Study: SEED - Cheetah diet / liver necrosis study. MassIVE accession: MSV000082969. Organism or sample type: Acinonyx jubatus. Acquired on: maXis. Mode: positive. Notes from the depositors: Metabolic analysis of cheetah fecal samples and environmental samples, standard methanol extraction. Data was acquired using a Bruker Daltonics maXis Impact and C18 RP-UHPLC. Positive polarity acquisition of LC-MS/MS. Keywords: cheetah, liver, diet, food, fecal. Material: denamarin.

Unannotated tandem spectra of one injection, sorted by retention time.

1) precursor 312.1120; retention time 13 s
mass,Height
97.0282,3
102.0543,11
136.0618,19
145.0322,3
150.0771,100
151.0795,7

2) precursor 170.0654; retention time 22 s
mass,Height
70.0665,6
84.9583,16
91.0540,6
119.0351,14
136.0617,100
137.0634,11
141.9679,5

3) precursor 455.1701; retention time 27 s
mass,Height
98.0598,12
136.0629,11
137.0626,3
158.0815,100
159.0842,16
250.0929,14

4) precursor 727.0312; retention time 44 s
mass,Height
210.9738,32
228.9850,41
246.9953,54
265.0052,77
283.0162,24
303.0359,33
321.0471,54
339.0577,58
382.9927,43
401.0037,52
419.0142,100
420.0178,19
421.0125,12
437.0256,34

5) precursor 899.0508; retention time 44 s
mass,Height
246.9946,8
265.0059,13
303.0364,13
321.0473,22
339.0582,25
382.9933,39
401.0035,44
419.0143,100
420.0178,18
421.0120,12
437.0249,36
555.0119,11
573.0226,26
591.0328,10

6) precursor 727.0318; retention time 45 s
mass,Height
210.9741,42
228.9842,43
246.9952,56
265.0050,90
283.0163,27
303.0368,30
321.0468,46
339.0573,55
382.9941,45
401.0032,54
419.0138,100
420.0156,20
421.0116,11
437.0241,37

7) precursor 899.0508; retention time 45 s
mass,Height
265.0049,12
303.0362,12
321.0468,22
339.0579,27
382.9933,38
401.0038,44
402.0072,8
419.0140,100
420.0169,17
421.0121,10
437.0249,39
555.0127,10
573.0220,24
591.0336,10

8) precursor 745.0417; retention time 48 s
mass,Height
195.0084,28
216.9914,53
319.0076,68
337.0194,26
398.9654,33
410.9918,36
416.9763,46
419.0120,31
422.9882,22
433.9787,20
434.9863,100
435.9886,20
440.9944,30
598.9731,31

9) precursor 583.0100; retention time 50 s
mass,Height
195.0089,26
213.0209,3
216.9903,100
217.9926,8
218.9869,8
234.9992,5
240.0644,4
410.9919,33
411.9946,5
412.9885,5

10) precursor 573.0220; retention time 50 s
mass,Height
195.0081,18
210.9739,39
216.9908,79
228.9834,52
246.9944,62
265.0049,100
283.0158,27
303.0357,15
321.0453,26
339.0571,29
382.9923,17
401.0013,19
419.0132,39
437.0241,17

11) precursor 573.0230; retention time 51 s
mass,Height
195.0082,16
210.9738,38
216.9907,65
228.9842,72
246.9959,71
265.0052,100
283.0146,31
303.0340,19
321.0464,25
339.0554,30
382.9915,16
401.0014,14
419.0142,35
437.0238,15

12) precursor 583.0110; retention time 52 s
mass,Height
195.0086,23
216.9906,100
217.9946,10
218.9880,6
235.0032,7
410.9929,29
411.9906,6
